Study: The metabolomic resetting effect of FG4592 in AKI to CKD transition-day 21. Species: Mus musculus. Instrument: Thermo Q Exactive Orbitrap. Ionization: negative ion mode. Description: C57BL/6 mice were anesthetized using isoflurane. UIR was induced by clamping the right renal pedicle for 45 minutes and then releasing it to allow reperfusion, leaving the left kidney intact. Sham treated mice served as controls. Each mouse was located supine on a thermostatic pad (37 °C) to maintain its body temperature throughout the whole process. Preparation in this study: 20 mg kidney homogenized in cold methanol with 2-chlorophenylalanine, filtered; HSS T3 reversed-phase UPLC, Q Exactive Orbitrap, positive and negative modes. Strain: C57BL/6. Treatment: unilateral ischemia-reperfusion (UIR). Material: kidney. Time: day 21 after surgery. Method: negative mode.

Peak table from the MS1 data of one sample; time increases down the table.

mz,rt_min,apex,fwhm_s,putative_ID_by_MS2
323.078,1.35,1.3e6,5,
387.118,1.35,1.2e6,7,
111.007,1.35,1.1e6,4,
387.079,1.35,1.1e6,5,
176.055,1.35,1.1e6,5,
112.039,1.35,9.4e5,8,
395.064,1.35,8.4e5,5,
165.039,1.37,1.2e8,4,C5H9O6-
295.007,1.37,5.3e7,5,C8H11N2O6S2-
135.028,1.37,2.9e7,4,
191.019,1.37,2.8e7,5,
308.099,1.37,2.2e7,5,
147.029,1.37,1.7e7,5,
134.893,1.37,1.6e7,4,
253.057,1.37,1.0e7,4,
89.023,1.37,9.8e6,5,
324.094,1.37,8.5e6,5,N-Glycolylneuraminic acid; C11H19NO10 [M-H]-
209.030,1.37,8.3e6,5,
136.890,1.37,4.8e6,5,
87.007,1.37,4.8e6,5,
278.088,1.37,4.2e6,5,C10H16NO8-
105.018,1.37,4.0e6,5,
163.024,1.37,3.8e6,5,
253.050,1.37,3.2e6,7,
149.044,1.37,2.3e6,5,
175.024,1.37,2.1e6,7,
135.893,1.37,2.1e6,5,
113.023,1.37,1.7e6,8,C5H5O3-
177.039,1.37,1.3e6,5,
103.002,1.37,1.2e6,5,
161.008,1.37,1.2e6,5,
245.077,1.37,1.2e6,9,
117.018,1.37,1.1e6,8,
114.018,1.37,9.2e5,10,
99.007,1.37,9.1e5,5,
122.974,1.37,8.6e5,5,
151.025,1.37,8.5e5,12,
187.041,1.39,9.4e6,4,
239.016,1.39,4.7e6,4,Cystine; C6H12N2O4S2 [M-H]-
186.045,1.39,2.5e6,4,
145.013,1.39,1.7e6,4,
323.029,1.39,1.3e6,4,
215.032,1.42,3.1e7,5,
267.012,1.42,1.3e7,5,C7H11N2O5S2-
217.029,1.42,1.0e7,5,
131.045,1.42,8.3e6,4,
321.130,1.42,1.9e6,4,
112.984,1.42,1.9e6,8,
252.055,1.42,1.2e6,6,
124.006,1.44,2.2e8,5,
89.023,1.44,1.9e8,5,
225.061,1.44,4.1e7,6,
104.034,1.44,2.2e7,5,
269.088,1.44,1.3e7,5,
216.048,1.44,2.9e6,5,
266.088,1.44,1.2e6,5,
304.072,1.44,1.1e6,4,
145.061,1.46,2.3e7,5,
191.994,1.46,2.2e7,5,
286.061,1.46,1.7e7,5,C8H16NO8S-
157.011,1.46,8.4e6,5,
213.049,1.46,7.4e6,4,
172.022,1.46,4.1e6,5,
327.970,1.46,3.1e6,4,
259.982,1.46,3.0e6,4,
207.968,1.46,2.4e6,4,
354.048,1.46,2.3e6,4,
88.039,1.46,2.0e6,6,
156.027,1.46,1.4e6,4,
199.033,1.46,1.4e6,5,
127.050,1.46,1.3e6,5,
275.956,1.46,1.1e6,4,
236.077,1.46,1.1e6,6,
108.011,1.46,9.8e5,5,
128.034,1.48,3.4e7,5,
118.050,1.48,2.0e7,5,
186.038,1.48,1.4e7,5,
196.022,1.48,9.9e6,4,
145.097,1.48,4.4e6,8,
298.115,1.48,2.9e6,5,
343.944,1.48,1.8e6,5,
254.026,1.48,1.4e6,4,
202.012,1.48,1.4e6,4,
218.010,1.48,1.4e6,4,
130.050,1.48,1.4e6,5,
411.932,1.48,1.4e6,4,
281.037,1.48,1.2e6,5,
256.050,1.48,1.1e6,6,
280.104,1.48,1.0e6,5,
112.984,1.50,6.2e7,8,
179.055,1.50,2.2e7,11,
248.960,1.50,1.2e7,7,
180.972,1.50,9.7e6,7,
316.948,1.50,5.8e6,5,
161.044,1.50,4.1e6,7,
400.910,1.50,3.9e6,7,
484.871,1.50,3.4e6,7,
103.039,1.50,3.4e6,63,C4H7O3-
119.034,1.50,2.7e6,7,
468.897,1.50,2.6e6,7,
